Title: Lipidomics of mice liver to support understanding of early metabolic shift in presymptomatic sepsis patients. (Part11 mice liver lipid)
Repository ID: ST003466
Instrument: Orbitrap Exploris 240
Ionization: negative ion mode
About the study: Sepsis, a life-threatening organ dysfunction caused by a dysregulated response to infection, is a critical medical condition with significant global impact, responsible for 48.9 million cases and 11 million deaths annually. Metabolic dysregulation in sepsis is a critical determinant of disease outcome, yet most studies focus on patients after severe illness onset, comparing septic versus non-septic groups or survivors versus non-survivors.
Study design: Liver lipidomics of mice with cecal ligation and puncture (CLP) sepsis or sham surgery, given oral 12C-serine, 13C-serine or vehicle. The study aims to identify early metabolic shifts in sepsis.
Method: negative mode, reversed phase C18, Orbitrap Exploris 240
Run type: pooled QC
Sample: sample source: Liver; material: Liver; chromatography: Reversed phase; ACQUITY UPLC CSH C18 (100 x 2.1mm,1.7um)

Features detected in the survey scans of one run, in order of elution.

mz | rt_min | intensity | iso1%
1066.217 | 8.04 | 5.8e5 | -
788.165 | 8.04 | 4.9e5 | -
1013.231 | 8.04 | 4.6e5 | 97
963.472 | 8.04 | 4.1e5 | -
1012.231 | 8.04 | 3.9e5 | -
595.099 | 8.04 | 3.4e5 | -
1078.112 | 8.04 | 3.0e5 | -
315.057 | 8.04 | 3.0e5 | -
878.504 | 8.04 | 2.9e5 | -
986.212 | 8.05 | 8.3e5 | -
787.164 | 8.05 | 6.0e5 | -
1048.119 | 8.05 | 4.5e5 | 90
1030.454 | 8.05 | 3.8e5 | -
1024.436 | 8.05 | 3.5e5 | -
238.056 | 8.05 | 2.8e5 | -
894.482 | 8.06 | 1.4e6 | -
1064.227 | 8.06 | 6.6e5 | -
862.490 | 8.06 | 5.9e5 | -
822.481 | 8.06 | 4.1e5 | -
1035.154 | 8.06 | 3.5e5 | -
227.496 | 8.06 | 3.4e5 | -
311.169 | 8.06 | 2.5e5 | -
962.468 | 8.07 | 9.3e5 | -
900.498 | 8.07 | 7.8e5 | 51
937.181 | 8.07 | 7.8e5 | 80
840.576 | 8.07 | 5.2e5 | 55
1090.106 | 8.07 | 3.1e5 | -
510.119 | 8.07 | 3.0e5 | -
203.074 | 8.08 | 6.7e5 | -
867.187 | 8.08 | 3.0e5 | -
887.564 | 8.09 | 1.5e6 | 55
895.485 | 8.09 | 8.6e5 | -
674.097 | 8.09 | 3.4e5 | -
765.480 | 8.09 | 2.9e5 | -
884.463 | 8.10 | 3.3e5 | -
227.492 | 8.10 | 2.9e5 | -
848.485 | 8.10 | 2.7e5 | -
203.087 | 8.11 | 1.5e6 | -
653.087 | 8.11 | 1.5e6 | -
744.051 | 8.11 | 1.1e6 | -
655.087 | 8.11 | 8.6e5 | 37
773.533 | 8.11 | 4.7e5 | -
744.227 | 8.12 | 1.4e6 | -
899.183 | 8.12 | 1.2e6 | -
746.048 | 8.12 | 5.2e5 | -
812.127 | 8.12 | 4.9e5 | -
744.252 | 8.12 | 4.6e5 | -
744.027 | 8.12 | 3.6e5 | -
920.206 | 8.12 | 2.4e5 | -
813.127 | 8.13 | 6.1e5 | -
902.178 | 8.13 | 5.0e5 | -
953.129 | 8.13 | 4.3e5 | -
852.574 | 8.15 | 1.4e6 | 59
671.098 | 8.15 | 1.2e6 | 61
744.069 | 8.15 | 8.9e5 | -
859.184 | 8.16 | 1.0e6 | 58
654.087 | 8.16 | 9.8e5 | -
811.127 | 8.16 | 7.5e5 | -
952.180 | 8.16 | 6.5e5 | -
863.182 | 8.16 | 4.8e5 | -
746.224 | 8.16 | 4.4e5 | -
923.078 | 8.17 | 1.2e6 | -
893.173 | 8.17 | 7.6e5 | -
1430.021 | 8.17 | 3.8e5 | -
919.206 | 8.17 | 3.6e5 | -
798.468 | 8.17 | 3.5e5 | -
831.586 | 8.17 | 3.4e5 | -
937.103 | 8.17 | 2.4e5 | -
1481.042 | 8.17 | 2.3e5 | -
840.182 | 8.17 | 2.3e5 | -
878.213 | 8.17 | 2.2e5 | -
814.128 | 8.17 | 2.2e5 | -
892.174 | 8.18 | 8.4e5 | -
912.453 | 8.18 | 7.6e5 | 46
900.180 | 8.18 | 7.4e5 | 68
865.592 | 8.18 | 1.9e5 | -
850.481 | 8.19 | 5.2e5 | 47
790.559 | 8.19 | 4.2e5 | -
964.551 | 8.19 | 3.6e5 | -
974.422 | 8.19 | 3.1e5 | -
856.595 | 8.19 | 2.6e5 | -
993.170 | 8.19 | 2.3e5 | -
1164.106 | 8.19 | 2.2e5 | -
829.631 | 8.19 | 1.9e5 | -
879.193 | 8.20 | 1.7e6 | -
880.195 | 8.20 | 1.6e6 | 83
844.465 | 8.20 | 1.3e6 | 52
924.078 | 8.20 | 1.2e6 | 71
922.076 | 8.20 | 1.1e6 | -
790.538 | 8.20 | 4.8e5 | 49
810.567 | 8.20 | 4.3e5 | -
1431.025 | 8.20 | 2.7e5 | -
804.105 | 8.20 | 2.2e5 | -
896.562 | 8.21 | 9.3e5 | 53
1056.046 | 8.21 | 4.8e5 | 82
1145.093 | 8.21 | 4.2e5 | 96
1101.050 | 8.21 | 3.6e5 | 108
812.474 | 8.21 | 3.3e5 | -
772.464 | 8.21 | 3.1e5 | -
788.523 | 8.21 | 2.8e5 | -
876.479 | 8.21 | 1.9e5 | -
799.477 | 8.21 | 1.7e5 | -
713.146 | 8.22 | 5.3e5 | -
759.189 | 8.22 | 2.9e5 | 63
980.439 | 8.22 | 2.6e5 | 47
1163.106 | 8.22 | 2.3e5 | -
1091.109 | 8.22 | 1.8e5 | -
757.192 | 8.23 | 4.8e5 | -
958.534 | 8.23 | 4.5e5 | 75
1055.045 | 8.23 | 4.3e5 | -
877.122 | 8.23 | 4.1e5 | -
956.125 | 8.23 | 2.0e5 | -
866.456 | 8.23 | 1.8e5 | -
445.085 | 8.24 | 4.6e5 | -
1132.134 | 8.24 | 4.0e5 | 102
1131.132 | 8.24 | 3.5e5 | -
715.145 | 8.24 | 2.5e5 | -
1092.106 | 8.24 | 2.0e5 | -
746.512 | 8.25 | 1.8e6 | 57
595.100 | 8.25 | 1.3e6 | 60
1086.131 | 8.25 | 7.9e5 | 98
902.114 | 8.25 | 6.1e5 | -
820.188 | 8.25 | 5.7e5 | 68
879.121 | 8.25 | 4.5e5 | 43
967.174 | 8.25 | 4.4e5 | 68
714.147 | 8.25 | 3.3e5 | -
1026.521 | 8.25 | 3.0e5 | -
1045.116 | 8.25 | 2.6e5 | 65
814.500 | 8.25 | 1.9e5 | -
875.158 | 8.27 | 1.5e6 | 50
793.169 | 8.27 | 1.2e6 | 72
878.121 | 8.27 | 4.2e5 | -
758.192 | 8.27 | 3.7e5 | -
1027.198 | 8.27 | 2.4e5 | -
1081.168 | 8.27 | 2.0e5 | -
1085.128 | 8.28 | 7.2e5 | -
829.194 | 8.28 | 2.6e5 | 83
446.085 | 8.28 | 1.7e5 | -
937.181 | 8.29 | 1.3e6 | 87
1055.153 | 8.29 | 3.1e5 | -
1090.113 | 8.29 | 2.4e5 | -
904.109 | 8.29 | 2.0e5 | -
1083.157 | 8.30 | 2.3e5 | 78
892.085 | 8.31 | 7.1e5 | 62
1005.165 | 8.31 | 3.7e5 | 87
884.054 | 8.31 | 2.3e5 | 72
882.057 | 8.31 | 2.0e5 | -
1010.146 | 8.31 | 2.0e5 | -
1054.154 | 8.32 | 3.5e5 | -
1007.151 | 8.33 | 4.9e5 | 81
843.167 | 8.33 | 3.6e5 | 63
568.495 | 8.33 | 3.5e5 | 44
899.565 | 8.33 | 3.4e5 | 55
963.121 | 8.33 | 3.1e5 | 91
803.105 | 8.33 | 2.4e5 | -
929.132 | 8.34 | 4.6e5 | 78
1036.090 | 8.34 | 1.9e5 | 48
931.139 | 8.35 | 5.7e5 | -
249.978 | 8.36 | 5.5e5 | -
235.926 | 8.36 | 4.6e5 | -
239.949 | 8.36 | 3.7e5 | -
225.897 | 8.36 | 3.0e5 | -
993.073 | 8.36 | 2.3e5 | 82
992.072 | 8.36 | 2.2e5 | -
231.932 | 8.36 | 1.8e5 | -
933.128 | 8.39 | 3.6e5 | 78
1082.168 | 8.39 | 1.7e5 | -
817.157 | 8.42 | 1.2e6 | 82
776.523 | 8.42 | 1.2e6 | 52
727.108 | 8.42 | 6.7e5 | 64
812.544 | 8.42 | 1.9e5 | 41
840.575 | 8.43 | 1.1e6 | 52
816.576 | 8.43 | 6.7e5 | 45
803.196 | 8.43 | 5.0e5 | 66
938.468 | 8.43 | 5.0e5 | 54
790.537 | 8.43 | 4.5e5 | 51
876.498 | 8.43 | 4.3e5 | 52
932.151 | 8.43 | 2.5e5 | -
798.482 | 8.43 | 2.4e5 | -
838.491 | 8.43 | 2.3e5 | 50
808.510 | 8.44 | 1.5e6 | 45
870.481 | 8.44 | 9.2e5 | 48
853.134 | 8.44 | 2.2e5 | -
854.591 | 8.45 | 1.2e6 | 53
1006.455 | 8.45 | 2.4e5 | 51
855.132 | 8.45 | 2.3e5 | -
953.123 | 8.46 | 9.2e5 | 88
935.114 | 8.47 | 4.3e5 | 85
864.075 | 8.47 | 2.0e5 | 71
1097.086 | 8.49 | 9.1e5 | 92
863.162 | 8.49 | 5.7e5 | 77
1118.009 | 8.49 | 2.3e5 | 80
981.117 | 8.49 | 2.0e5 | 87
863.074 | 8.49 | 2.0e5 | -
1116.012 | 8.49 | 1.9e5 | 101
1106.983 | 8.49 | 1.8e5 | -
772.528 | 8.50 | 4.4e5 | 48
1027.161 | 8.50 | 2.5e5 | 73
866.160 | 8.50 | 2.1e5 | 46
854.135 | 8.50 | 2.0e5 | -
288.936 | 8.53 | 2.8e5 | -
812.581 | 8.63 | 2.9e5 | 56
1105.982 | 8.63 | 1.7e5 | -
1023.092 | 8.64 | 2.8e5 | 95
310.931 | 8.64 | 2.3e5 | -
1107.980 | 8.65 | 2.8e5 | 71
1026.075 | 8.66 | 2.8e5 | -
832.511 | 8.66 | 2.0e5 | 49
764.523 | 8.67 | 1.7e6 | 51
242.943 | 8.67 | 4.4e5 | -
878.591 | 8.67 | 2.8e5 | 61
1125.209 | 8.67 | 2.1e5 | 95
937.181 | 8.67 | 1.7e5 | 91
1007.145 | 8.69 | 8.3e5 | 88
440.889 | 8.69 | 2.8e5 | -
801.127 | 8.70 | 3.0e5 | 73
1027.074 | 8.70 | 2.3e5 | -
844.168 | 8.70 | 2.2e5 | 72
1028.069 | 8.71 | 2.4e5 | -
892.175 | 8.71 | 1.9e5 | -
752.523 | 8.71 | 1.7e5 | 47
567.088 | 8.71 | 1.7e5 | 45
833.189 | 8.72 | 2.7e5 | 79
372.901 | 8.72 | 2.2e5 | -
869.165 | 8.73 | 5.2e5 | 75
843.167 | 8.73 | 3.0e5 | -
879.195 | 8.73 | 1.8e5 | 83
896.187 | 8.73 | 1.6e5 | 87
378.918 | 8.74 | 1.7e5 | -
816.576 | 8.79 | 1.5e6 | 47
884.563 | 8.80 | 1.9e5 | 55
839.600 | 8.80 | 1.7e5 | -
219.845 | 8.82 | 4.8e5 | -
249.978 | 8.82 | 4.5e5 | -
235.926 | 8.82 | 3.7e5 | -
1050.151 | 8.82 | 3.7e5 | 91
221.842 | 8.82 | 3.2e5 | -
215.868 | 8.82 | 3.1e5 | -
205.840 | 8.82 | 2.9e5 | -
239.949 | 8.82 | 2.7e5 | -
207.837 | 8.82 | 2.7e5 | -
352.853 | 8.82 | 2.6e5 | -
850.560 | 8.82 | 2.3e5 | -
225.897 | 8.82 | 2.0e5 | -
229.920 | 8.82 | 2.0e5 | -
217.866 | 8.82 | 1.9e5 | -
838.596 | 8.84 | 3.2e5 | -
887.565 | 8.85 | 2.5e5 | 57
1257.997 | 8.88 | 3.0e5 | 75
1251.101 | 8.90 | 2.9e5 | 51
929.132 | 8.90 | 2.5e5 | 81
1247.103 | 8.91 | 5.7e5 | 109
1148.125 | 8.91 | 1.9e5 | 109
1122.105 | 8.91 | 1.9e5 | -
1123.103 | 8.92 | 2.7e5 | 60
893.153 | 8.93 | 3.5e5 | 88
1134.132 | 8.93 | 2.9e5 | 61
1199.121 | 8.93 | 2.4e5 | 112
967.183 | 8.93 | 1.8e5 | -
854.591 | 8.94 | 6.7e5 | 65
1013.088 | 8.94 | 6.7e5 | 96
790.499 | 8.94 | 2.6e5 | 51
803.104 | 8.94 | 2.4e5 | 79
852.471 | 8.94 | 2.0e5 | -
1131.133 | 8.95 | 4.7e5 | 98
1268.025 | 8.95 | 2.2e5 | 69
1050.152 | 8.95 | 2.1e5 | -
997.080 | 8.96 | 5.9e5 | 76
995.077 | 8.96 | 5.8e5 | -
996.082 | 8.97 | 5.9e5 | -
930.554 | 8.97 | 3.7e5 | -
1009.552 | 8.98 | 6.9e5 | 43
252.997 | 8.98 | 2.2e5 | -
937.555 | 8.98 | 1.8e5 | 92
1076.537 | 9.00 | 6.5e5 | -
775.597 | 9.00 | 5.1e5 | 54
895.582 | 9.00 | 2.9e5 | 52
203.087 | 9.00 | 2.8e5 | -
1024.198 | 9.01 | 1.4e6 | -
667.141 | 9.01 | 4.4e5 | -
962.553 | 9.01 | 2.9e5 | 69
937.112 | 9.01 | 2.2e5 | -
314.078 | 9.01 | 1.9e5 | -
371.066 | 9.01 | 1.9e5 | -
983.269 | 9.01 | 1.9e5 | 99
1051.151 | 9.01 | 1.9e5 | -
1008.549 | 9.02 | 1.3e6 | -
461.116 | 9.02 | 7.7e5 | 35
868.562 | 9.02 | 7.1e5 | 53
655.068 | 9.02 | 6.2e5 | 62
1014.565 | 9.02 | 6.0e5 | 60
863.162 | 9.02 | 5.1e5 | 77
1144.526 | 9.02 | 2.9e5 | 61
981.115 | 9.02 | 2.9e5 | -
931.557 | 9.02 | 2.4e5 | 44
935.113 | 9.02 | 2.2e5 | -
998.525 | 9.02 | 2.2e5 | 58
1138.508 | 9.02 | 2.1e5 | 86
1082.555 | 9.02 | 1.9e5 | 79
1041.080 | 9.02 | 1.8e5 | 74
977.171 | 9.03 | 1.2e6 | 84
202.079 | 9.03 | 1.1e6 | 15
889.197 | 9.03 | 7.9e5 | -
1077.540 | 9.03 | 4.4e5 | 39
933.204 | 9.03 | 4.3e5 | -
934.204 | 9.03 | 4.2e5 | 89
936.550 | 9.03 | 4.2e5 | -
507.121 | 9.03 | 3.8e5 | 46
207.976 | 9.03 | 2.9e5 | -
992.571 | 9.03 | 2.1e5 | 72
1066.512 | 9.03 | 1.7e5 | 61
221.025 | 9.04 | 8.5e5 | 8
970.203 | 9.04 | 8.3e5 | 89
745.116 | 9.04 | 4.8e5 | 72
595.099 | 9.04 | 3.4e5 | 47
982.115 | 9.04 | 3.0e5 | 91
669.140 | 9.04 | 2.6e5 | 50
936.113 | 9.04 | 2.1e5 | -
1006.123 | 9.05 | 1.2e6 | 88
890.198 | 9.05 | 7.3e5 | 78
1073.166 | 9.05 | 5.6e5 | 69
973.202 | 9.05 | 3.7e5 | 56
668.142 | 9.05 | 2.7e5 | -
657.067 | 9.05 | 2.5e5 | 44
1000.085 | 9.05 | 1.9e5 | 32
1052.151 | 9.05 | 1.7e5 | -
801.127 | 9.06 | 4.9e5 | 71
749.532 | 9.07 | 3.7e5 | 29
752.523 | 9.08 | 1.5e6 | 48
210.950 | 9.08 | 1.4e6 | -
953.122 | 9.08 | 1.3e6 | 83
1071.167 | 9.08 | 5.9e5 | 87
1171.231 | 9.08 | 1.7e5 | 72
790.539 | 9.09 | 3.0e5 | 45
1044.176 | 9.10 | 1.8e5 | 84
748.528 | 9.12 | 8.7e5 | -
846.547 | 9.12 | 4.9e5 | 47
904.606 | 9.12 | 4.2e5 | 63
766.539 | 9.13 | 7.3e5 | 57
908.518 | 9.13 | 2.5e5 | 53
494.245 | 9.13 | 2.3e5 | -
976.505 | 9.13 | 1.7e5 | 51
1113.135 | 9.14 | 2.3e5 | 93
607.328 | 9.14 | 1.8e5 | -
1037.120 | 9.23 | 2.9e5 | -
310.931 | 9.23 | 2.0e5 | -
341.049 | 9.30 | 4.4e5 | 13
205.840 | 9.31 | 2.0e5 | -
207.837 | 9.31 | 1.7e5 | -
854.591 | 9.32 | 4.5e5 | 51
204.974 | 9.32 | 2.2e5 | -
790.539 | 9.34 | 3.2e5 | 53
903.170 | 9.34 | 1.7e5 | 67
1199.121 | 9.35 | 2.0e5 | 115
239.949 | 9.37 | 1.7e5 | -
877.214 | 9.39 | 4.0e5 | 82
1131.134 | 9.39 | 1.8e5 | -
874.569 | 9.40 | 5.5e5 | 25
821.565 | 9.41 | 4.2e5 | -
995.076 | 9.41 | 3.4e5 | -
1018.494 | 9.41 | 1.7e5 | -
794.547 | 9.42 | 1.0e6 | -
924.511 | 9.42 | 2.9e5 | 59
1103.250 | 9.42 | 2.0e5 | 63
930.521 | 9.42 | 1.9e5 | 67
1013.088 | 9.42 | 1.9e5 | 99
1132.134 | 9.42 | 1.8e5 | -
856.538 | 9.43 | 6.2e5 | 51
796.547 | 9.43 | 4.4e5 | -
918.555 | 9.43 | 2.8e5 | -
1101.251 | 9.43 | 2.5e5 | -
1009.547 | 9.43 | 2.2e5 | -
957.532 | 9.43 | 1.6e5 | -
1070.508 | 9.44 | 4.0e5 | 55
657.067 | 9.44 | 3.5e5 | -
203.074 | 9.44 | 2.1e5 | -
934.533 | 9.45 | 1.7e6 | 51
940.550 | 9.45 | 8.5e5 | 59
795.550 | 9.45 | 5.4e5 | -
983.132 | 9.45 | 5.2e5 | -
888.537 | 9.45 | 3.6e5 | -
1064.491 | 9.45 | 3.5e5 | -
732.105 | 9.45 | 3.5e5 | 38
889.251 | 9.45 | 3.1e5 | -
1133.134 | 9.45 | 2.2e5 | -
748.117 | 9.45 | 1.8e5 | -
966.550 | 9.45 | 1.8e5 | 54
202.079 | 9.47 | 1.5e6 | 12
1002.520 | 9.47 | 1.0e6 | 47
1011.194 | 9.47 | 5.6e5 | 68
728.523 | 9.47 | 5.2e5 | 50
203.087 | 9.47 | 4.0e5 | -
822.568 | 9.47 | 2.3e5 | -
797.549 | 9.47 | 2.0e5 | 30
1102.251 | 9.47 | 1.9e5 | -
1045.171 | 9.47 | 1.8e5 | 68
655.068 | 9.48 | 7.7e5 | 56
745.115 | 9.48 | 6.6e5 | 68
991.167 | 9.48 | 6.2e5 | 78
990.167 | 9.48 | 6.0e5 | -
